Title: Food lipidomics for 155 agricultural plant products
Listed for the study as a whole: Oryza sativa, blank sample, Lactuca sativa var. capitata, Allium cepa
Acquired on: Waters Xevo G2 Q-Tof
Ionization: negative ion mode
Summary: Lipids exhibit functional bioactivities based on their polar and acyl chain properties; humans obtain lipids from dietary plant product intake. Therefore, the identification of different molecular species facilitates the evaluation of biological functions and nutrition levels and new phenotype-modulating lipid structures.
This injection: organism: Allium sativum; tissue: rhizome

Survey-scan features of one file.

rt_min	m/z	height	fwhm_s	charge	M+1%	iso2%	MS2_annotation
3.62	854.519	1.4e3	4	-	-	-
3.62	734.498	8.0e2	3	1	46	-
3.62	698.523	6.0e2	2	1	31	-
3.62	158.977	6.0e2	2	-	-	-
3.62	822.542	5.4e2	2	-	-	-
3.64	743.489	6.8e3	3	1	46	17	PG 34:3, C40H73O10P [M-H]-
3.65	841.457	5.1e2	2	-	-	-
3.67	731.492	6.0e2	3	1	69	-
3.67	845.530	5.7e2	2	-	-	-
3.67	769.505	2.9e3	2	-	-	-
3.67	817.518	4.3e3	3	1	48	14
3.67	707.470	6.3e2	4	-	-	-
3.67	771.499	5.3e2	2	-	-	-
3.69	191.019	6.8e2	4	-	-	-
3.71	833.521	6.2e4	4	1	47	15	PI 34:2, C43H79O13P [M-H]-
3.71	983.597	4.4e3	4	1	62	21
3.71	931.492	1.9e3	3	-	-	-
3.71	780.523	6.3e2	6	1	72	-
3.72	933.464	1.1e3	4	-	-	-
3.74	931.485	1.9e3	4	-	-	-
3.74	901.502	1.1e3	3	-	-	-
3.74	180.840	8.6e2	17	-	-	-
3.76	1547.062	1.6e3	2	-	-	-
3.76	859.534	1.2e3	5	1	67	30
3.78	758.544	1.6e4	4	1	39	14
3.78	712.540	9.0e3	4	1	40	12	C40H75NO9 [M-H]-
3.78	775.537	8.4e3	4	1	38	-
3.78	748.513	6.8e3	4	1	33	-
3.78	820.530	2.7e3	4	-	-	-
3.78	872.518	2.6e3	5	-	-	-
3.80	369.337	3.8e3	5	1	28	-
3.80	819.532	3.0e3	4	-	-	-
3.80	810.513	1.2e3	5	-	-	-
3.80	1461.050	1.1e3	3	1	47	-
3.82	745.504	3.0e4	5	1	49	11	PG 34:2, C40H75O10P [M-H]-
3.82	736.491	4.1e3	4	1	45	-
3.82	1459.048	2.4e3	4	-	-	-
3.82	845.434	9.7e2	3	-	-	-
3.83	1492.012	1.8e3	3	1	66	36
3.83	843.474	8.9e2	6	-	-	-
3.83	109.046	5.9e2	9	-	-	-
3.83	824.549	5.2e3	7	1	57	20
3.85	756.522	2.2e3	4	1	45	-
3.87	847.535	4.4e3	4	1	61	18
3.87	959.595	4.2e3	4	1	59	26
3.87	709.484	3.0e3	5	-	-	-
3.88	756.516	2.2e3	5	1	45	39
3.88	949.565	1.0e3	3	-	-	-
3.89	100.935	7.4e2	3	-	-	-
3.89	710.487	1.5e3	5	1	23	-
3.89	109.040	6.3e2	2	-	-	-
3.90	985.613	3.5e3	4	1	64	21
3.90	1003.607	7.2e2	3	-	-	-
3.90	747.522	6.1e2	1	-	-	-
3.90	975.581	7.9e2	3	-	-	-
3.91	835.535	5.6e3	3	1	49	-
3.91	1002.603	1.1e3	3	-	-	-
3.92	978.591	5.4e2	2	-	-	-
3.92	837.549	1.1e3	3	-	-	-
3.92	760.561	5.3e2	3	1	50	-
3.93	158.976	6.8e2	12	-	-	-
3.93	121.037	6.2e2	2	-	-	-
3.95	721.504	5.2e3	3	1	37	11
3.95	817.530	5.1e2	3	-	-	-
3.95	800.547	3.9e3	6	1	43	13
3.96	813.527	5.2e2	5	1	52	24
3.97	838.536	1.1e3	4	1	73	-
3.97	818.539	6.5e2	4	-	-	-
3.97	759.521	6.1e2	6	-	-	-
3.98	383.354	7.1e3	6	1	23	-	C24H47O3-
3.98	821.542	6.8e3	4	1	46	22
3.98	712.495	3.1e3	5	1	58	-
3.98	802.538	7.6e2	4	-	-	-
3.98	878.517	5.8e2	4	-	-	-
4.01	826.561	3.3e4	8	1	50	16
4.01	766.542	1.2e3	9	1	53	19
4.01	788.546	5.8e2	6	-	-	-
4.02	685.481	3.2e3	7	1	38	-
4.02	861.553	1.4e3	6	1	46	23
4.02	1520.068	1.4e3	3	1	86	51
4.03	738.508	2.9e4	6	1	43	12	PE 36:4, C41H74NO8P [M-H]-
4.03	841.594	6.2e2	6	-	-	-
4.06	961.610	2.9e3	5	1	48	21
4.09	816.533	9.2e2	4	1	55	-
4.10	878.512	6.9e2	6	-	-	-
4.11	176.843	9.1e2	4	-	-	-
4.11	180.838	6.9e2	10	-	-	-
4.12	843.547	1.0e3	7	1	48	17
4.13	776.537	5.2e2	2	-	-	-
4.15	792.533	1.1e3	4	1	47	36
4.15	819.552	9.5e2	4	1	27	12
4.16	1561.132	8.5e2	3	1	56	-
4.16	121.042	5.1e2	5	-	-	-
4.17	802.560	3.3e4	9	1	51	-
4.19	743.541	6.4e2	11	-	-	-
4.20	714.508	5.2e4	6	1	46	11	PE 34:2, C39H74NO8P [M-H]-
4.20	1472.067	2.1e3	8	1	107	52
4.20	397.369	1.7e3	6	-	-	-
4.20	823.560	1.7e3	4	1	58	-
4.21	804.567	4.6e3	9	1	21	-
4.21	1430.021	2.3e3	4	1	80	-
4.25	816.564	8.4e2	9	-	-	-
4.26	742.541	1.5e3	8	-	-	-
4.28	828.575	6.7e3	9	1	46	-
4.28	740.523	4.4e3	6	1	43	-
4.31	792.534	9.5e2	3	-	-	-
4.32	845.576	5.7e2	6	-	-	-
4.33	176.842	1.3e3	10	-	-	-
4.33	819.553	1.1e3	9	1	62	-
4.33	854.529	9.3e2	6	-	-	-
4.33	696.476	7.3e2	4	1	30	-
4.34	793.528	7.0e2	8	1	75	-
4.34	180.838	6.9e2	8	-	-	-
4.34	100.933	5.5e2	3	-	-	-
4.37	792.528	1.0e3	3	-	-	-
4.40	830.575	5.8e2	5	-	-	-
4.40	799.556	7.2e2	1	-	-	-
4.40	819.544	1.1e3	2	-	-	-
4.40	817.582	1.0e3	3	-	-	-
4.40	854.586	6.3e2	2	-	-	-
4.41	728.524	1.9e3	5	1	52	17
4.41	697.477	5.4e2	3	-	-	-
4.41	793.533	5.6e2	2	-	-	-
4.42	816.570	1.7e3	3	-	-	-
4.42	180.841	6.4e2	19	-	-	-
4.43	818.563	7.2e2	5	-	-	-
4.43	792.529	8.1e2	2	-	-	-
4.43	854.513	5.4e2	2	-	-	-
4.44	411.384	1.1e3	5	1	40	-
4.44	109.042	5.8e2	6	-	-	-
4.45	816.574	2.2e3	5	-	-	-
4.45	728.531	9.6e2	2	-	-	-
4.45	819.558	7.8e2	4	-	-	-
4.45	794.538	7.1e2	2	-	-	-
4.45	714.516	8.0e2	4	-	-	-
4.46	671.464	8.3e2	4	-	-	-
4.46	825.566	5.1e2	2	-	-	-
4.47	716.522	4.7e3	5	1	47	15
4.47	158.976	5.7e2	2	-	-	-
4.48	805.574	2.0e3	9	1	40	-
4.48	180.837	1.2e3	2	-	-	-
4.52	816.579	6.6e2	3	-	-	-
4.52	804.574	4.7e3	9	-	-	-
4.52	806.576	9.0e2	4	-	-	-
4.53	794.543	6.7e2	3	1	64	-
4.53	819.564	5.0e2	2	1	63	-
4.53	714.504	8.3e2	3	-	-	-
4.53	158.976	7.3e2	3	-	-	-
4.55	697.475	6.3e2	6	-	-	-
4.56	672.472	8.2e2	3	-	-	-
4.57	696.467	9.6e2	11	-	-	-
4.57	197.805	8.9e2	2	-	-	-
4.57	821.562	7.4e2	8	-	-	-
4.58	144.883	7.2e2	2	-	-	-
4.59	794.539	6.2e2	5	-	-	-
4.59	828.574	6.1e2	3	-	-	-
4.59	109.041	5.3e2	2	-	-	-
4.59	742.537	1.4e3	5	1	50	-
4.59	697.488	6.3e2	2	-	-	-
4.60	180.840	9.4e2	10	-	-	-
4.62	743.535	6.1e2	2	-	-	-
4.62	178.842	1.8e3	50	-	-	-
4.62	831.593	1.0e3	7	1	24	-
4.63	826.559	6.4e2	7	-	-	-
4.64	830.596	1.7e3	4	-	-	-
4.66	768.553	8.7e2	2	-	-	-
4.67	571.493	6.8e2	2	-	-	-
4.67	367.360	5.4e2	4	-	-	-
4.68	581.524	2.8e3	3	-	-	-
4.68	697.477	6.4e2	3	-	-	-
4.68	572.501	5.0e2	1	-	-	-
4.68	695.465	1.8e3	25	-	-	-
4.68	109.042	5.3e2	2	-	-	-
4.70	598.514	1.7e3	4	-	-	-
4.70	571.498	8.0e2	3	-	-	-
4.71	599.526	8.0e2	2	-	-	-
4.71	804.561	7.8e2	4	-	-	-
4.71	856.612	7.2e2	3	1	45	-
4.72	671.463	1.4e3	13	-	-	-
4.73	821.573	5.4e2	1	-	-	-
4.74	803.554	6.3e2	1	-	-	-
4.75	176.844	1.3e3	18	-	-	-
4.77	830.581	6.3e2	2	-	-	-
4.77	697.475	5.8e2	5	-	-	-
4.78	100.934	1.0e3	10	-	-	-
4.78	672.472	6.8e2	10	1	41	-
4.78	158.977	5.2e2	3	-	-	-
4.79	828.574	5.5e2	8	-	-	-
4.80	826.557	6.4e2	2	-	-	-
4.82	696.464	7.5e2	9	-	-	-
4.82	804.566	7.4e2	4	-	-	-
4.83	197.809	6.8e2	6	-	-	-
4.84	651.480	5.4e2	2	-	-	-
4.85	100.931	9.0e2	2	-	-	-
4.85	158.974	6.4e2	14	-	-	-
4.85	697.475	5.7e2	4	-	-	-
4.86	696.473	6.9e2	3	-	-	-
4.89	672.469	6.5e2	2	-	-	-
4.90	697.483	7.6e2	2	-	-	-
4.90	109.041	5.8e2	11	-	-	-
